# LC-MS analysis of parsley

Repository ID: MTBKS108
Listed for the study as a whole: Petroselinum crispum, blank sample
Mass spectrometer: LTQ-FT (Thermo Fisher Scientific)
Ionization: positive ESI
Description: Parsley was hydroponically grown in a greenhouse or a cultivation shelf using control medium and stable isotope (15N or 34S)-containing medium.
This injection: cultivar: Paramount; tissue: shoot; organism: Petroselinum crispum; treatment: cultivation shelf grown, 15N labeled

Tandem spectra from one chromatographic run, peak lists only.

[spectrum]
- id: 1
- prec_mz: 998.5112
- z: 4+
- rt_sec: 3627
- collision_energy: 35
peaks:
    866.8738 = 355
    914.0627 = 286
    914.6814 = 484
    917.0841 = 759
    1078.7749 = 999
    1079.5549 = 446
    1080.4895 = 386
    1081.4121 = 132
    1128.6385 = 630
    1129.3499 = 553
    1129.9850 = 170
    1186.7390 = 236
    1214.3516 = 445
    1215.0845 = 381
    1215.8850 = 331
    1249.5010 = 202
    1370.6400 = 239
    1371.4216 = 346

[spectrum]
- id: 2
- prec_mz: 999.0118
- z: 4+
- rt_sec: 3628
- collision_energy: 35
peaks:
    781.4165 = 280
    810.2065 = 232
    867.1570 = 559
    914.9894 = 871
    916.9602 = 255
    917.7478 = 534
    1078.8835 = 709
    1079.5664 = 643
    1080.2384 = 665
    1128.9950 = 665
    1129.7897 = 955
    1185.9288 = 233
    1186.7551 = 432
    1214.9753 = 707
    1215.7808 = 999
    1249.5444 = 387
    1371.3936 = 683
    1372.1400 = 229

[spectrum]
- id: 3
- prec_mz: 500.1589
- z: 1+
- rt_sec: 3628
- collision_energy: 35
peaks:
    199.0258 = 228
    314.1846 = 193
    335.3575 = 333
    338.3532 = 193
    365.3733 = 350
    367.2301 = 245
    368.4514 = 210
    397.4125 = 286
    399.2659 = 627
    414.2482 = 402
    442.2883 = 279
    454.0470 = 999
    456.8089 = 227
    467.5307 = 227
    481.3567 = 471
    482.2190 = 820
    491.4694 = 384
    493.3126 = 193

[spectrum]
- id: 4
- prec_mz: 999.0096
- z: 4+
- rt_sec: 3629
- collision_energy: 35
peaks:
    781.4420 = 186
    867.1062 = 217
    914.8679 = 502
    916.9928 = 326
    917.6573 = 371
    1079.3212 = 999
    1080.2028 = 293
    1081.5156 = 132
    1128.9509 = 250
    1129.9663 = 554
    1186.0349 = 134
    1186.8444 = 131
    1215.4218 = 632
    1216.2488 = 212
    1249.5302 = 164
    1371.2603 = 169
    1371.8615 = 243
    1372.5800 = 99

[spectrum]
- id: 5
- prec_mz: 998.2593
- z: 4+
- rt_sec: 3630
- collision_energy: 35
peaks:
    780.8455 = 138
    809.8696 = 180
    866.4808 = 309
    914.1599 = 523
    916.6620 = 583
    982.0378 = 155
    1077.6870 = 309
    1078.7942 = 999
    1128.6962 = 360
    1129.4395 = 201
    1185.4420 = 251
    1186.2000 = 210
    1214.8729 = 659
    1215.8380 = 247
    1230.8975 = 138
    1248.2505 = 118
    1249.6709 = 169
    1370.9282 = 289

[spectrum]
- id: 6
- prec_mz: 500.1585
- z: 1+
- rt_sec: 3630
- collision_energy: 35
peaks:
    222.9830 = 273
    238.0527 = 390
    299.3396 = 220
    341.2321 = 248
    355.4090 = 220
    367.3347 = 756
    371.1063 = 367
    378.3729 = 439
    426.8865 = 220
    433.4492 = 318
    438.7912 = 514
    440.5050 = 245
    453.9249 = 731
    456.3103 = 416
    458.4400 = 440
    473.1277 = 244
    481.3938 = 683
    482.3482 = 999

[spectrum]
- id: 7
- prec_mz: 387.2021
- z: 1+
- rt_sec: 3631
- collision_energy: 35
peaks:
    225.1093 = 98
    236.8930 = 116
    267.2842 = 121
    271.2911 = 121
    289.0344 = 87
    305.0495 = 133
    313.1028 = 272
    340.6602 = 465
    343.1385 = 86
    346.1856 = 133
    359.0225 = 87
    361.3434 = 70
    368.6827 = 594
    369.3317 = 999
    370.9937 = 104
    373.1960 = 69
    373.8932 = 81
    377.9341 = 179

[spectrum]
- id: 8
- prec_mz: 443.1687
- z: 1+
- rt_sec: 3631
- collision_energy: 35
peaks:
    199.1910 = 150
    303.2117 = 172
    344.0474 = 127
    355.1837 = 120
    383.1532 = 90
    384.3983 = 67
    397.0707 = 113
    399.1221 = 717
    401.4309 = 457
    402.2402 = 69
    407.4854 = 195
    415.3512 = 181
    424.6648 = 719
    425.4016 = 999

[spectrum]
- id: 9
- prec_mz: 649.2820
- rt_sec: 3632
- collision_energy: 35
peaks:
    493.1915 = 48
    525.2834 = 87
    605.3061 = 40
    616.3943 = 144
    617.2885 = 999
    631.2654 = 44

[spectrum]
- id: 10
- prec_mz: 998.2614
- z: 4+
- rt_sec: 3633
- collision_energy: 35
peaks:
    780.7787 = 353
    809.7928 = 239
    866.8691 = 481
    914.0153 = 663
    914.8385 = 401
    916.7136 = 999
    917.4395 = 397
    947.4550 = 212
    1078.1660 = 474
    1078.9419 = 975
    1079.7233 = 747
    1081.4922 = 200
    1128.0349 = 928
    1128.8901 = 916
    1214.5353 = 741
    1215.4218 = 472
    1370.5981 = 500
    1371.6903 = 313

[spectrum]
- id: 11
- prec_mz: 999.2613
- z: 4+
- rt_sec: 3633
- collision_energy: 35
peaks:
    781.3663 = 179
    867.6013 = 336
    914.8210 = 594
    915.5463 = 220
    916.6248 = 142
    917.5175 = 583
    1078.9506 = 292
    1079.8191 = 999
    1080.6333 = 131
    1129.3545 = 527
    1130.1606 = 343
    1186.2339 = 181
    1187.1602 = 139
    1215.0220 = 261
    1215.8744 = 653
    1249.5332 = 182
    1371.5956 = 425
    1372.5619 = 228

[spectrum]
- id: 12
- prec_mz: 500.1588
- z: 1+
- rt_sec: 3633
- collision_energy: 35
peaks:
    222.9271 = 146
    297.1337 = 290
    315.9798 = 203
    329.2464 = 145
    342.8203 = 267
    379.8138 = 174
    399.4038 = 172
    427.2143 = 198
    429.1754 = 331
    439.5385 = 357
    450.2948 = 277
    453.2430 = 162
    464.4648 = 145
    467.5119 = 172
    481.5540 = 999
    482.3655 = 446
    483.3548 = 318
    486.0521 = 185

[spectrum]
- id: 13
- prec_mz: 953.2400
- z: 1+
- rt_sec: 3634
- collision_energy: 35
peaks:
    363.0905 = 595
    395.1949 = 999
    413.2202 = 287
    420.2530 = 330
    474.3448 = 270
    609.6419 = 410
    623.2841 = 390
    684.9798 = 373
    878.0719 = 267
    886.4180 = 430
    916.1926 = 348
    920.1981 = 532
    934.1619 = 736
    934.8669 = 389

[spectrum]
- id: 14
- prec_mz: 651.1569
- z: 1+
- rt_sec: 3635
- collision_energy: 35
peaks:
    271.1764 = 999
    433.1450 = 57
    519.2299 = 673
    565.1242 = 64
    618.2379 = 251
    619.3229 = 45

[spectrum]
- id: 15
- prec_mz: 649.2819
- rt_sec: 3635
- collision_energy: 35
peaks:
    493.2238 = 44
    525.2520 = 75
    599.3980 = 49
    616.7081 = 165
    617.3475 = 999
    631.3257 = 59

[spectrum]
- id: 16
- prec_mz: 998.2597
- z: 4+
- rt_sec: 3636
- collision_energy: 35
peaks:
    780.3311 = 212
    781.3112 = 216
    810.0931 = 226
    866.6117 = 273
    867.4497 = 163
    913.8468 = 389
    914.5111 = 487
    916.6965 = 462
    917.3995 = 150
    1078.4352 = 914
    1079.3445 = 999
    1128.4993 = 959
    1185.4701 = 156
    1186.1279 = 299
    1213.7109 = 239
    1214.9856 = 794
    1370.2010 = 316
    1370.8405 = 357

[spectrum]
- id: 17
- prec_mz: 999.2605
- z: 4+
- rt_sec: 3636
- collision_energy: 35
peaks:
    781.1619 = 129
    867.2855 = 303
    868.0732 = 161
    915.0055 = 501
    917.0493 = 190
    917.9403 = 460
    1079.3970 = 999
    1080.2981 = 521
    1081.6241 = 138
    1129.5131 = 627
    1130.2073 = 371
    1130.9490 = 146
    1186.5796 = 264
    1215.5204 = 648
    1216.3193 = 440
    1249.5256 = 171
    1371.6235 = 350
    1372.3524 = 268

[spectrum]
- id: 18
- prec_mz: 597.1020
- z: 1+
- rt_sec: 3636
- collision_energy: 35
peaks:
    271.1414 = 129
    285.1524 = 43
    301.2416 = 46
    339.3204 = 49
    388.9827 = 121
    406.1929 = 65
    409.3058 = 78
    433.1502 = 753
    446.5489 = 70
    464.4196 = 57
    524.5410 = 49
    537.3710 = 156
    553.2277 = 999
    561.3601 = 71
    578.2239 = 141
    579.0551 = 327
    579.6739 = 165
    587.7163 = 119

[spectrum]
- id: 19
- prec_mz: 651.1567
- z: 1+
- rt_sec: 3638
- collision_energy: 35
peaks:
    271.1115 = 999
    433.1508 = 57
    519.2226 = 645
    565.1239 = 72
    618.2766 = 175

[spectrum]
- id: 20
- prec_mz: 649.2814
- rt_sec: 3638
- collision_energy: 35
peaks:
    525.3071 = 69
    599.3693 = 40
    617.2307 = 999
    631.2817 = 76

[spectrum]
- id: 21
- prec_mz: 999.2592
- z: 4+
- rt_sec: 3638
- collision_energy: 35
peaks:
    781.5156 = 257
    867.4695 = 327
    914.9296 = 633
    917.3087 = 459
    918.1401 = 243
    1079.4460 = 999
    1080.3711 = 570
    1081.6742 = 152
    1129.3740 = 719
    1130.1412 = 379
    1186.4814 = 253
    1187.3376 = 138
    1215.0281 = 257
    1215.8569 = 870
    1217.0355 = 163
    1249.5055 = 196
    1371.6261 = 285
    1372.4855 = 245

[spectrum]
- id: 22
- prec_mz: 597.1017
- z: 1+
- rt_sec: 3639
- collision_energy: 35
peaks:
    235.0418 = 58
    269.1931 = 62
    302.0945 = 172
    302.9326 = 60
    374.1630 = 55
    389.0757 = 91
    433.1888 = 999
    451.0693 = 60
    511.2437 = 72
    515.2407 = 51
    515.9500 = 46
    553.2088 = 734
    578.4080 = 181
    579.3808 = 574
    580.9852 = 93
    581.8312 = 71
    587.5764 = 43
    588.2253 = 41

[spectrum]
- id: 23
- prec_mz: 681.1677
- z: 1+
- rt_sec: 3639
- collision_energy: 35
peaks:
    286.1857 = 74
    301.1183 = 999
    463.0529 = 43
    505.3239 = 44
    549.2383 = 513
    595.1835 = 57
    637.5305 = 73
    649.3319 = 78
    662.2435 = 98
    663.2692 = 152

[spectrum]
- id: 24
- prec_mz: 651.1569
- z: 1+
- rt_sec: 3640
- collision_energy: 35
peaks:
    271.0899 = 999
    433.2145 = 44
    519.1499 = 609
    565.1466 = 62
    618.2835 = 165

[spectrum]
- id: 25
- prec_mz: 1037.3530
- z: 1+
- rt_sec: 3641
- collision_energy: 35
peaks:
    519.2421 = 223
    561.1572 = 42
    597.1438 = 46
    633.3516 = 56
    845.2424 = 78
    863.3085 = 85
    881.2808 = 999

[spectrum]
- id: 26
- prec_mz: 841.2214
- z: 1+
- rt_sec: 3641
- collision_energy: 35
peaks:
    271.1380 = 536
    433.0707 = 77
    519.1531 = 999
    593.3306 = 142

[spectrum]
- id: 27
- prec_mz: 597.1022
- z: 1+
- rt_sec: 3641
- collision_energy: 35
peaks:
    243.8505 = 64
    410.1989 = 63
    412.4962 = 127
    433.1775 = 999
    435.1077 = 92
    464.1644 = 108
    508.7905 = 204
    513.9402 = 143
    523.1750 = 70
    534.1394 = 67
    539.5748 = 89
    553.2527 = 894
    559.9850 = 86
    565.3584 = 79
    573.7328 = 61
    578.8006 = 298
    579.7327 = 193
    587.4758 = 101

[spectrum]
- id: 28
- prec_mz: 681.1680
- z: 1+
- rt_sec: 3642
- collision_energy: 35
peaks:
    286.1486 = 95
    301.1196 = 999
    463.1792 = 79
    549.2113 = 534
    595.1668 = 66
    637.3016 = 73
    649.2963 = 58
    662.2786 = 78
    663.3731 = 121

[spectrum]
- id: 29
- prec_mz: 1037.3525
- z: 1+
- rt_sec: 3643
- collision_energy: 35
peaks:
    519.2246 = 225
    633.2569 = 95
    845.1758 = 69
    863.2634 = 144
    881.2185 = 999

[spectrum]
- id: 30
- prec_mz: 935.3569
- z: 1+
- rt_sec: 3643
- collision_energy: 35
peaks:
    271.1347 = 557
    313.0711 = 61
    433.1547 = 78
    519.1165 = 999
    669.3061 = 113
    687.5084 = 86
    899.3259 = 43
    917.4426 = 172
